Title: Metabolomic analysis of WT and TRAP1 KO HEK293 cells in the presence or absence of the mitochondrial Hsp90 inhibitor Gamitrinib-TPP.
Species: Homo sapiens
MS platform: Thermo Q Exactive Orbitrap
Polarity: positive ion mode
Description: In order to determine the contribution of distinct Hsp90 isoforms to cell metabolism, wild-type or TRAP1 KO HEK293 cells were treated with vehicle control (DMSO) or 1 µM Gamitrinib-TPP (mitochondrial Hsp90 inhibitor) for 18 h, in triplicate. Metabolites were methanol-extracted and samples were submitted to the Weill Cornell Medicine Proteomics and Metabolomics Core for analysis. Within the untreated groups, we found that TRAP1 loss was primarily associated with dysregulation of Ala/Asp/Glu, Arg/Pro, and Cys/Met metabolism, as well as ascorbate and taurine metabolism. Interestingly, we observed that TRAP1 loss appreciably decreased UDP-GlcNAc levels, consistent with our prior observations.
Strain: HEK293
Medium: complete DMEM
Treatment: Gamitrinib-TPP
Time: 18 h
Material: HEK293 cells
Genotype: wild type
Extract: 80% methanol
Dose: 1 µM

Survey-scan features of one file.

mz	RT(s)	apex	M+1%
83.060	7	1.5e6	-
81.045	10	1.4e6	-
81.045	14	1.4e6	-
83.060	19	1.6e6	-
81.045	24	1.5e6	-
116.118	26	1.3e6	6
83.060	38	1.7e6	-
81.045	38	1.5e6	-
81.045	44	1.4e6	-
81.045	52	1.4e6	-
88.112	56	3.9e5	-
81.045	62	1.4e6	-
83.060	68	1.6e6	-
83.060	82	1.7e6	-
81.045	82	1.5e6	-
81.045	94	1.5e6	-
83.060	95	1.7e6	-
81.045	98	1.4e6	-
83.060	108	1.6e6	-
81.045	108	1.5e6	-
102.103	114	3.0e5	4
74.096	120	5.2e5	-
498.327	120	5.0e5	23
542.354	120	4.9e5	28
354.285	121	3.2e7	19
384.295	121	1.8e6	20
484.312	121	7.7e5	26
440.285	121	7.1e5	23
528.338	121	3.8e5	29
782.569	121	2.9e5	48
83.060	123	3.3e6	-
415.211	123	3.2e6	26
432.238	123	3.0e6	27
760.585	123	8.3e5	46
437.193	123	7.3e5	25
758.569	123	6.2e5	53
382.243	123	5.9e5	20
426.270	123	5.1e5	25
786.600	123	3.9e5	50
338.217	123	3.0e5	17
470.296	123	2.9e5	16
359.240	123	2.9e5	21
732.553	124	7.5e5	45
453.167	124	3.3e5	23
81.045	125	1.5e6	-
890.450	138	1.5e6	60
83.060	139	2.3e6	-
171.149	140	5.7e5	9
83.060	150	1.9e6	-
83.060	162	1.6e6	-
158.154	166	9.4e5	-
81.045	167	1.5e6	-
192.160	167	4.3e5	9
114.091	170	7.0e6	7
227.175	170	3.1e5	12
181.028	170	2.9e5	-
195.123	172	7.0e5	10
160.076	172	4.3e5	10
267.145	184	1.7e6	13
83.060	184	1.6e6	-
151.097	186	6.7e5	7
81.045	199	1.5e6	-
298.097	199	5.7e5	12
79.021	207	7.1e5	2
123.055	213	1.8e6	9
83.060	213	1.6e6	-
81.045	221	1.5e6	-
83.060	227	1.6e6	-
83.060	232	1.7e6	-
167.093	238	1.4e6	7
83.060	242	1.6e6	-
95.060	251	5.7e5	-
134.060	258	4.0e5	-
83.060	259	1.9e6	-
83.060	261	2.1e6	-
170.081	263	1.4e7	9
152.071	263	1.5e6	8
134.060	263	4.2e5	9
81.045	264	1.5e6	-
83.060	269	2.0e6	-
81.045	269	1.6e6	-
168.066	275	3.7e5	8
83.060	277	1.6e6	-
81.045	277	1.5e6	-
165.051	285	5.4e5	-
83.060	288	1.7e6	-
246.170	297	1.7e6	12
83.060	318	1.6e6	-
81.045	328	1.3e6	-
81.045	331	1.4e6	-
232.154	332	8.6e6	12
83.060	332	1.8e6	-
136.062	342	1.8e6	6
114.066	358	6.8e6	4
136.048	358	6.8e5	5
227.125	359	4.0e5	7
83.060	378	2.1e6	-
218.139	380	1.7e7	11
158.118	380	6.2e5	9
83.060	386	1.8e6	-
128.954	395	7.6e5	-
104.992	414	4.3e5	-
120.081	420	3.1e6	7
210.050	420	1.6e6	-
166.086	421	4.6e7	10
207.113	421	3.9e5	13
262.165	421	2.8e5	13
133.106	424	4.2e5	-
166.079	424	3.1e5	-
86.096	426	1.1e6	-
132.096	431	4.4e5	-
167.048	431	3.0e5	-
86.096	433	3.9e6	-
132.107	433	5.9e5	-
130.086	433	3.1e5	-
132.102	435	7.7e7	7
86.096	435	4.2e6	-
173.128	435	7.4e5	10
105.042	436	9.9e5	5
204.123	438	3.2e7	10
226.105	438	4.0e5	11
242.100	439	2.7e6	8
132.097	439	4.5e5	-
291.070	439	4.2e5	14
220.118	440	5.3e6	10
83.060	440	2.3e6	-
264.082	440	4.4e5	10
137.046	440	4.3e5	-
95.060	440	4.1e5	-
118.086	441	1.1e7	5
140.068	444	9.0e5	5
83.060	445	2.0e6	-
130.159	445	5.7e5	-
198.087	453	1.2e6	9
132.098	454	4.4e5	-
132.097	454	4.3e5	-
132.102	456	6.9e7	0
133.105	456	4.8e6	3
86.096	456	4.6e6	5
83.060	456	1.8e6	-
255.119	456	3.8e5	-
176.066	458	1.1e6	-
171.076	459	4.0e5	8
277.101	459	2.9e5	17
123.055	459	2.8e5	-
162.076	463	5.9e5	8
328.139	469	5.7e5	-
205.097	477	3.8e6	12
249.061	477	3.3e5	11
188.071	478	2.0e6	11
159.092	478	3.8e5	11
294.154	481	7.9e5	13
141.066	481	5.3e5	7
150.058	482	1.7e7	0
133.032	482	2.1e6	5
151.062	482	9.2e5	1
194.022	482	4.9e5	5
104.053	482	3.3e5	5
135.003	490	4.8e5	-
81.045	496	9.6e5	-
247.004	502	2.8e5	11
162.050	509	4.2e5	7
118.086	514	2.1e7	0
119.090	514	1.2e6	2
72.081	516	1.1e6	6
116.074	516	3.4e5	-
160.035	517	9.9e5	6
116.071	518	6.6e7	0
117.074	518	3.7e6	8
70.065	518	9.3e5	5
123.055	518	3.0e5	-
83.060	519	1.4e6	-
170.092	521	1.8e6	12
81.045	521	1.0e6	-
325.038	521	6.5e5	11
174.014	522	9.1e5	5
303.056	522	3.7e5	-
141.066	523	4.0e5	7
104.071	530	4.3e5	-
280.139	530	2.9e5	13
166.086	537	6.7e5	10
104.992	537	5.7e5	-
150.058	537	4.4e5	-
204.123	537	3.3e5	-
128.954	539	6.5e5	-
167.048	540	3.8e5	-
222.005	540	3.7e5	-
206.028	540	3.1e5	13
225.072	543	4.6e5	11
181.028	544	2.1e6	7
206.077	545	1.5e6	10
222.055	545	1.2e6	9
183.062	545	3.9e5	11
162.113	546	2.7e7	8
165.051	546	2.8e6	11
146.165	546	6.4e5	8
241.049	546	4.2e5	10
83.060	548	1.8e6	-
105.042	548	1.0e6	-
192.024	548	6.5e5	6
160.133	550	1.5e6	9
182.081	551	1.2e7	10
146.118	551	5.0e6	8
136.076	551	1.5e6	8
165.054	551	1.2e6	9
226.045	553	8.3e5	11
139.050	553	6.9e5	7
144.102	554	3.0e5	8
247.004	560	2.8e5	-
170.092	564	5.2e5	-
104.107	570	2.0e6	-
170.092	570	6.4e5	-
122.081	571	7.4e5	6
128.954	578	9.0e5	-
104.107	582	3.0e6	5
385.129	588	3.3e5	15
104.071	589	1.0e6	4
166.053	591	1.4e6	5
188.035	592	6.1e5	5
234.077	592	5.5e5	7
203.053	593	8.9e5	6
263.061	596	3.9e5	15
132.067	598	1.8e6	-
133.074	601	2.6e6	-
83.060	601	1.9e6	-
114.091	603	2.1e6	-
158.154	604	1.3e6	-
176.041	604	1.0e6	4
132.069	604	6.9e5	-
307.110	606	3.5e5	-
133.074	607	3.8e6	-
90.055	607	1.4e6	-
344.134	607	4.2e5	15
133.080	608	1.5e7	2
177.075	608	3.7e5	-
132.072	609	2.3e6	-
118.086	609	1.0e6	-
158.165	609	3.1e5	-
136.048	610	4.7e6	5
285.128	610	2.7e6	11
258.110	610	2.2e6	9
132.071	610	2.2e6	-
280.092	610	1.6e6	9
416.197	610	5.8e5	15
263.146	612	2.2e7	8
154.059	612	1.9e7	5
133.074	612	4.1e6	6
264.143	612	3.8e5	-
249.156	612	3.4e5	-
132.077	613	3.9e8	5
170.033	613	3.6e6	4
295.098	613	3.3e5	-
114.066	615	4.3e5	-
260.135	615	3.2e5	9
90.055	616	5.5e6	4
81.045	616	1.0e6	-
110.071	616	4.7e5	-
120.066	619	2.5e7	4
132.073	619	1.8e6	-
164.029	619	1.7e6	-
102.055	619	1.6e6	4
74.060	619	1.1e6	3
132.085	619	7.8e5	-
391.101	619	4.8e5	6
129.066	620	1.3e7	5
105.042	620	8.8e5	-
203.052	620	4.3e5	-
194.033	620	4.0e5	11
200.041	620	4.0e5	-
305.069	620	3.9e5	-
90.055	621	6.4e6	-
178.059	621	5.5e6	7
269.039	621	3.9e5	-
291.021	621	2.8e5	-
81.045	622	1.0e6	-
247.058	622	6.7e5	7
156.077	623	6.8e7	6
110.071	623	1.4e6	7
118.086	623	1.3e6	-
157.074	623	7.4e5	-
146.092	628	5.8e5	-
110.071	632	1.2e6	-
86.096	632	6.3e5	-
349.117	632	5.6e5	11
235.041	632	4.0e5	-
144.048	632	3.1e5	-
110.027	633	8.2e6	2
212.095	633	3.5e6	10
83.060	633	2.1e6	-
148.004	633	2.0e6	2
84.044	633	2.0e6	-
264.107	633	1.5e6	-
169.986	633	1.3e6	-
180.086	633	8.0e5	-
322.106	633	7.7e5	16
398.033	633	6.4e5	-
365.105	633	5.6e5	14
132.066	633	5.3e5	-
162.076	633	5.2e5	-
420.015	633	5.1e5	-
258.110	633	4.4e5	-
316.982	633	3.8e5	-
360.149	633	3.4e5	-
246.097	633	3.1e5	-
92.016	633	3.0e5	-
295.000	633	2.8e5	-
184.073	633	2.8e5	-
282.118	634	1.7e7	11
252.108	634	2.4e6	11
114.091	634	2.2e6	-
251.036	634	1.0e6	-
523.048	634	5.3e5	-
234.097	634	4.7e5	-
126.022	636	3.1e7	2
167.048	636	2.1e6	-
143.049	637	1.2e6	-
338.050	637	8.9e5	-
446.053	637	4.1e5	-
179.041	637	3.6e5	-
773.077	637	3.0e5	-
265.111	638	4.1e6	13
711.069	638	3.2e6	10
715.063	638	3.0e6	8
340.047	638	8.2e5	-
719.057	638	7.4e5	-
147.056	638	6.7e5	-
336.053	638	4.8e5	-
147.061	638	3.9e5	-
177.043	638	3.8e5	-
122.071	638	3.6e5	-
251.123	639	5.9e5	-
444.056	639	4.0e5	-
132.057	639	3.7e5	-
707.076	639	3.7e5	-
544.102	639	3.7e5	-
147.052	639	3.5e5	-
342.044	639	3.4e5	-
171.076	640	2.3e7	-
90.055	640	3.2e6	-
709.072	640	1.5e6	-
150.084	640	4.1e5	-
185.960	640	2.8e5	-
147.070	641	5.8e6	-
147.067	641	1.9e6	-
148.082	641	1.8e6	-
147.088	641	8.4e5	-
147.064	641	8.1e5	-
320.074	641	5.3e5	-
522.121	641	3.5e5	-
380.112	641	3.0e5	-
130.050	643	3.5e8	5
84.044	643	8.0e6	4
147.072	643	6.5e6	-
114.091	643	2.3e6	8
304.100	643	2.3e6	13
441.070	643	5.0e5	-
419.087	643	4.5e5	-
565.157	643	3.4e5	-
274.090	643	3.3e5	-
721.054	643	3.1e5	-
148.073	644	7.0e6	5
101.071	644	4.8e6	6
294.073	644	3.2e5	-
147.076	645	8.9e8	6
171.076	645	2.4e7	8
132.077	645	8.0e6	-
130.055	645	2.6e6	-
130.054	645	2.6e6	-
293.145	645	2.6e6	12
130.045	645	2.1e6	-
86.096	645	1.7e6	-
225.054	645	1.6e6	-
316.055	645	1.0e6	-
90.055	646	4.3e6	-
131.047	646	1.2e6	-
124.087	646	9.3e5	-
358.164	646	4.6e5	-
151.047	647	2.2e6	8
130.045	647	2.0e6	-
147.097	647	6.3e5	-
338.037	647	4.6e5	-
133.060	647	3.0e5	-
169.058	648	4.3e7	6
185.032	648	6.7e6	6
123.055	648	5.1e5	-
361.182	648	4.9e5	-
178.059	648	4.6e5	-
315.127	650	2.2e6	13
152.032	650	1.5e6	-
337.109	650	1.0e6	15
359.091	650	9.1e5	-
207.014	650	7.2e5	-
337.097	650	2.9e5	-
191.040	651	4.1e6	6
90.055	651	3.5e6	-
114.091	651	2.5e6	-
118.086	651	2.4e6	-
104.071	651	1.4e6	-
248.035	651	6.0e5	-
527.142	651	4.0e5	-
